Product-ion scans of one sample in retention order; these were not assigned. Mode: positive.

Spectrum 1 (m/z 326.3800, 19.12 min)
97.066 [0.032] 123.094 [0.062] 163.163 [0.056] 175.010 [0.126] 183.092 [0.038] 195.123 [0.055] 199.245 [0.030] 214.072 [0.054] 226.061 [0.034] 239.168 [0.042] 250.948 [1.000] 251.911 [0.084] 263.212 [0.053] 266.144 [0.038] 267.126 [0.462] 268.227 [0.063] 280.139 [0.048] 281.237 [0.197] 283.243 [0.033] 285.138 [0.489] 290.236 [0.032] 294.238 [0.035] 308.239 [0.505] 309.199 [0.363]

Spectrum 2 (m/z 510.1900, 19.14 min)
99.006 [0.057] 104.108 [0.232] 106.041 [0.048] 121.916 [0.049] 132.002 [0.048] 135.156 [0.046] 184.073 [1.000] 210.908 [0.046] 210.920 [0.046] 223.063 [0.127] 225.060 [0.119] 301.061 [0.085] 310.198 [0.051] 354.774 [0.053] 357.067 [0.137] 365.185 [0.057]

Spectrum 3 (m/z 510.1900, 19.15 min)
148.941 [0.062] 166.968 [0.034] 183.950 [0.032] 222.983 [0.063] 224.994 [0.054] 296.995 [0.053] 298.024 [0.036] 299.007 [0.112] 371.044 [0.048] 372.106 [0.044] 373.057 [0.315] 446.225 [0.045] 447.092 [0.605] 464.012 [0.119] 465.042 [1.000] 492.315 [0.065]

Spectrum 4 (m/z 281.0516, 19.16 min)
105.003 [0.032] 135.109 [0.038] 149.110 [0.041] 165.190 [0.039] 167.062 [0.031] 169.056 [0.037] 179.198 [0.039] 193.166 [0.034] 207.134 [0.039] 220.160 [0.045] 221.158 [0.324] 223.038 [0.076] 225.182 [0.031] 235.258 [0.044] 240.004 [0.036] 245.199 [0.270] 246.244 [0.068] 249.103 [0.031] 263.297 [1.000] 264.223 [0.249]

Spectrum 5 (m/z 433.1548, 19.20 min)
215.081 [0.090] 223.024 [0.053] 245.042 [0.085] 271.244 [0.115] 279.077 [0.270] 320.956 [0.320] 322.947 [0.058] 335.153 [1.000] 345.006 [0.045] 377.093 [0.934] 415.289 [0.036]

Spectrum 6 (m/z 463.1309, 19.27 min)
113.039 [0.225] 141.032 [0.048] 148.912 [0.031] 171.072 [0.233] 268.104 [0.039] 289.100 [0.032] 307.227 [0.182] 372.149 [0.046] 401.266 [0.059] 411.242 [0.038] 419.127 [0.608] 419.727 [0.076] 421.461 [0.031] 422.254 [0.034] 428.486 [0.033] 445.417 [0.132] 446.170 [0.376] 447.109 [1.000] 447.956 [0.045]

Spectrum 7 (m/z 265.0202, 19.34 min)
105.013 [0.043] 137.019 [0.069] 139.047 [0.081] 149.174 [0.076] 151.137 [0.172] 152.976 [0.032] 159.099 [0.062] 163.180 [0.058] 165.177 [0.060] 176.096 [0.039] 179.127 [0.037] 191.247 [0.150] 193.213 [0.055] 194.996 [0.034] 207.223 [0.176] 219.116 [0.094] 223.140 [0.083] 232.936 [0.044] 237.111 [0.051] 246.215 [0.164] 247.128 [1.000]

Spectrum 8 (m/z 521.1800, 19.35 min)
169.155 [0.044] 184.019 [0.310] 278.996 [0.123] 279.729 [0.050] 280.948 [0.106] 283.117 [0.064] 293.214 [0.055] 299.002 [0.278] 309.332 [0.045] 359.239 [0.038] 391.202 [0.066] 414.826 [0.053] 421.165 [0.059] 433.375 [0.040] 444.907 [0.126] 447.393 [0.104] 457.014 [0.153] 458.044 [0.135] 460.681 [0.065] 461.463 [0.087] 462.873 [0.135] 465.217 [0.251] 470.859 [0.051] 473.000 [0.078] 475.480 [0.185] 476.396 [0.267] 478.502 [0.107] 484.848 [0.041] 487.109 [0.098] 488.683 [0.116] 502.382 [0.609] 503.381 [1.000] 504.386 [0.183] 505.146 [0.279] 512.850 [0.070] 513.468 [0.091]

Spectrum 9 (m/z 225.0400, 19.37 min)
105.033 [0.092] 178.990 [0.061] 197.097 [0.064] 209.029 [1.000] 211.008 [0.688]

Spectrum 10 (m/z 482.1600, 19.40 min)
283.209 [0.086] 339.262 [0.064] 340.372 [0.064] 341.261 [0.173] 419.304 [0.054] 421.306 [0.068] 426.171 [0.036] 437.334 [0.074] 464.252 [1.000] 465.423 [0.486]

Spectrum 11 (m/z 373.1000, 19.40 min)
149.045 [0.033] 268.001 [0.033] 268.996 [0.175] 283.049 [0.037] 285.010 [0.273] 286.011 [0.164] 287.007 [1.000] 301.060 [0.069] 341.038 [0.036] 357.068 [0.556]

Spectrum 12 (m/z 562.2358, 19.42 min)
139.094 [0.094] 184.045 [0.105] 193.177 [0.129] 222.990 [0.136] 271.096 [0.075] 331.245 [0.137] 343.232 [0.137] 364.422 [0.087] 371.171 [0.228] 390.460 [0.103] 403.396 [0.104] 419.292 [0.086] 421.292 [0.258] 433.262 [0.101] 445.186 [0.392] 448.335 [0.083] 457.426 [0.078] 462.526 [0.147] 463.248 [0.316] 465.367 [0.075] 475.152 [0.081] 479.879 [0.082] 489.401 [0.076] 497.656 [0.135] 499.305 [0.177] 501.241 [0.085] 502.296 [0.693] 503.476 [0.277] 506.242 [0.111] 517.073 [0.421] 525.764 [0.127] 526.561 [0.116] 530.641 [0.100] 543.808 [0.396] 544.519 [1.000] 545.365 [0.415]

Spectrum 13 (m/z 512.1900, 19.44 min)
149.031 [0.037] 151.046 [0.042] 167.038 [0.035] 169.061 [0.050] 225.069 [0.060] 299.081 [0.091] 300.064 [0.050] 301.042 [0.076] 373.091 [0.109] 374.084 [0.090] 375.081 [0.299] 448.293 [0.081] 449.115 [0.701] 456.152 [0.036] 466.435 [0.222] 467.101 [1.000] 469.331 [0.041] 493.350 [0.042] 494.520 [0.051] 495.484 [0.042]

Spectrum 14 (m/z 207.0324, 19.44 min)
125.071 [0.174] 142.012 [0.007] 148.979 [0.005] 164.929 [0.008] 191.000 [0.026] 192.980 [0.042] 196.976 [0.009] 207.033 [1.000]

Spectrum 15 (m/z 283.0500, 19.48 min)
267.018 [0.013] 283.049 [1.000]

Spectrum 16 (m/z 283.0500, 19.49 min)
99.096 [0.033] 107.098 [0.031] 122.996 [0.060] 133.061 [0.072] 149.170 [0.037] 155.102 [0.062] 165.188 [0.039] 166.088 [0.034] 167.105 [0.042] 169.132 [0.082] 177.065 [0.075] 181.041 [0.106] 183.126 [0.055] 185.220 [0.159] 187.107 [0.097] 193.241 [0.035] 195.056 [0.036] 199.222 [0.074] 209.100 [0.041] 221.035 [0.111] 223.134 [0.212] 225.087 [0.055] 239.138 [0.035] 247.216 [0.207] 249.302 [0.040] 251.086 [0.045] 264.180 [0.060] 265.197 [1.000] 266.167 [0.106] 267.030 [0.355] 268.973 [0.044]

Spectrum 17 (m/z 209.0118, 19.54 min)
90.100 [0.410] 109.099 [0.499] 135.117 [0.754] 149.097 [0.897] 151.076 [0.626] 167.105 [0.551] 191.114 [0.776] 191.144 [1.000] 191.180 [0.884] 192.979 [0.721]

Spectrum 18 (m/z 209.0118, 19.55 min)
125.129 [0.059] 133.140 [0.035] 135.126 [0.034] 137.175 [0.063] 149.067 [0.076] 151.128 [0.062] 163.120 [0.045] 165.116 [0.052] 167.147 [0.079] 167.987 [0.075] 191.071 [1.000] 192.955 [0.697]

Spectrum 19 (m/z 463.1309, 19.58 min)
123.139 [0.035] 195.031 [0.032] 207.216 [0.032] 223.047 [0.052] 259.297 [0.033] 297.162 [0.170] 305.161 [0.043] 337.354 [0.032] 351.152 [0.040] 371.200 [0.232] 390.312 [0.032] 403.485 [0.081] 404.444 [0.035] 427.442 [0.055] 429.154 [0.046] 445.129 [0.783] 446.132 [1.000]

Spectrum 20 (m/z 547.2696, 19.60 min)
123.027 [0.041] 184.045 [0.085] 209.087 [0.032] 211.056 [0.048] 293.149 [0.069] 313.183 [0.035] 342.716 [0.043] 362.254 [0.092] 365.141 [0.039] 407.029 [0.069] 427.181 [0.033] 433.104 [0.090] 434.123 [0.071] 445.235 [0.066] 447.457 [0.043] 449.198 [0.035] 459.351 [0.130] 460.280 [0.038] 462.717 [0.039] 471.370 [0.032] 473.337 [0.036] 483.402 [0.054] 484.212 [0.041] 487.223 [0.161] 488.304 [0.064] 489.313 [0.036] 491.166 [0.292] 501.515 [0.116] 502.358 [0.144] 511.482 [0.092] 528.396 [0.149] 529.335 [1.000] 530.428 [0.349] 531.287 [0.032] 538.172 [0.055] 538.810 [0.032]

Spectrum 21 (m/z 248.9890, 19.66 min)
99.082 [0.039] 109.139 [0.108] 135.086 [0.120] 137.102 [0.125] 149.066 [0.128] 153.183 [0.031] 155.195 [0.047] 161.130 [0.151] 165.166 [0.147] 167.099 [0.066] 169.064 [0.039] 171.856 [0.051] 173.176 [0.123] 185.228 [0.092] 187.167 [0.069] 190.126 [0.097] 203.173 [0.063] 205.086 [0.427] 206.007 [0.069] 207.106 [0.292] 208.121 [0.480] 213.236 [0.064] 214.028 [0.055] 215.264 [0.033] 231.234 [1.000] 232.088 [0.161] 240.195 [0.083]

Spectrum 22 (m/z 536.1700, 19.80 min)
147.066 [0.041] 149.045 [0.616] 167.056 [0.131] 184.074 [0.057] 221.085 [0.119] 223.064 [0.092] 225.043 [0.042] 239.095 [0.056] 281.052 [0.756] 299.062 [1.000] 326.967 [0.070] 341.019 [0.089] 344.977 [0.262] 359.029 [0.145] 415.038 [0.377]

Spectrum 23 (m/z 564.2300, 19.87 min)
123.103 [0.059] 136.962 [0.097] 167.082 [0.066] 184.041 [0.605] 217.147 [0.055] 219.075 [0.075] 282.158 [0.068] 298.981 [0.052] 309.099 [0.051] 364.252 [0.354] 389.058 [0.056] 398.429 [0.052] 423.295 [0.395] 424.051 [0.051] 435.300 [0.050] 447.247 [0.162] 451.385 [0.133] 465.205 [0.280] 467.554 [0.057] 476.378 [0.075] 478.356 [0.048] 488.458 [0.075] 501.221 [0.324] 502.327 [0.077] 504.016 [0.352] 505.357 [0.093] 506.411 [0.146] 508.211 [0.049] 519.188 [0.359] 520.073 [0.102] 520.804 [0.052] 526.228 [0.097] 528.288 [0.301] 529.085 [0.054] 546.306 [1.000] 547.371 [0.713]

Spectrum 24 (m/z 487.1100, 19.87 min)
217.099 [0.047] 235.110 [0.123] 281.071 [0.071] 487.111 [1.000]

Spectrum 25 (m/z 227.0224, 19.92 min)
113.125 [0.079] 121.075 [0.043] 135.069 [0.042] 167.115 [0.118] 168.043 [0.053] 169.058 [0.248] 171.177 [0.094] 181.182 [0.098] 183.194 [0.078] 185.184 [0.050] 191.114 [0.627] 195.086 [0.060] 209.103 [1.000] 209.899 [0.110] 211.013 [0.937]

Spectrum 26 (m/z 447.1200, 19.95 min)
149.045 [0.350] 150.044 [0.052] 151.042 [0.158] 167.055 [0.078] 169.051 [0.030] 225.044 [0.089] 227.038 [0.059] 248.982 [0.032] 326.984 [0.096] 341.019 [0.106] 342.020 [0.079] 343.016 [0.606] 344.994 [0.046] 359.030 [0.186] 360.030 [0.149] 361.027 [1.000]

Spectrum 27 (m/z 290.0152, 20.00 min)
106.087 [0.065] 107.098 [0.082] 126.926 [0.037] 147.097 [0.059] 163.160 [0.052] 165.056 [0.034] 169.102 [0.062] 170.954 [0.040] 187.114 [0.046] 202.115 [0.056] 216.184 [0.070] 227.046 [0.288] 228.130 [0.054] 230.067 [0.081] 232.022 [0.063] 243.254 [0.037] 245.093 [0.129] 248.135 [0.085] 254.202 [0.057] 255.140 [0.080] 271.161 [0.044] 272.111 [0.499] 273.165 [1.000]

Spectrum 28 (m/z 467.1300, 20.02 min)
127.026 [0.039] 239.274 [0.091] 240.264 [0.102] 253.221 [0.062] 271.174 [0.047] 273.184 [0.067] 283.182 [0.046] 293.295 [0.055] 294.337 [0.049] 307.208 [0.050] 308.326 [0.038] 310.387 [0.030] 311.158 [0.032] 335.326 [0.031] 347.062 [0.052] 352.427 [0.067] 385.224 [0.054] 389.321 [0.092] 391.257 [0.043] 393.379 [0.098] 394.248 [0.044] 397.275 [0.073] 404.342 [0.137] 407.165 [0.252] 410.203 [0.068] 411.201 [0.212] 421.326 [1.000] 422.408 [0.989] 431.297 [0.176] 435.325 [0.095] 439.219 [0.057] 448.248 [0.168] 449.376 [0.762] 450.206 [0.109] 451.042 [0.042] 459.008 [0.079]

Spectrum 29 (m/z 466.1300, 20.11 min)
239.140 [0.044] 259.107 [0.038] 307.223 [0.072] 317.254 [0.042] 385.210 [0.035] 387.260 [0.041] 388.274 [0.156] 403.249 [0.147] 404.089 [0.035] 408.290 [0.037] 409.262 [0.064] 410.184 [0.156] 420.428 [0.046] 421.363 [1.000] 433.363 [0.033] 434.205 [0.214] 447.403 [0.118] 448.347 [0.296] 449.132 [0.201]

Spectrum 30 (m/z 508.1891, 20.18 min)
148.998 [0.088] 166.956 [0.074] 223.045 [0.132] 297.089 [0.191] 371.118 [0.398] 445.124 [0.655] 462.994 [1.000]

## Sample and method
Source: Mus musculus
Instrument: LTQ Orbitrap Velos
Time: 2 days
Material: lung
Method: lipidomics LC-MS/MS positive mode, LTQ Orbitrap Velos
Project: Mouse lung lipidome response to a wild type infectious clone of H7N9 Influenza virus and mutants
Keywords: omics, lipidomics, H7N9
Accession: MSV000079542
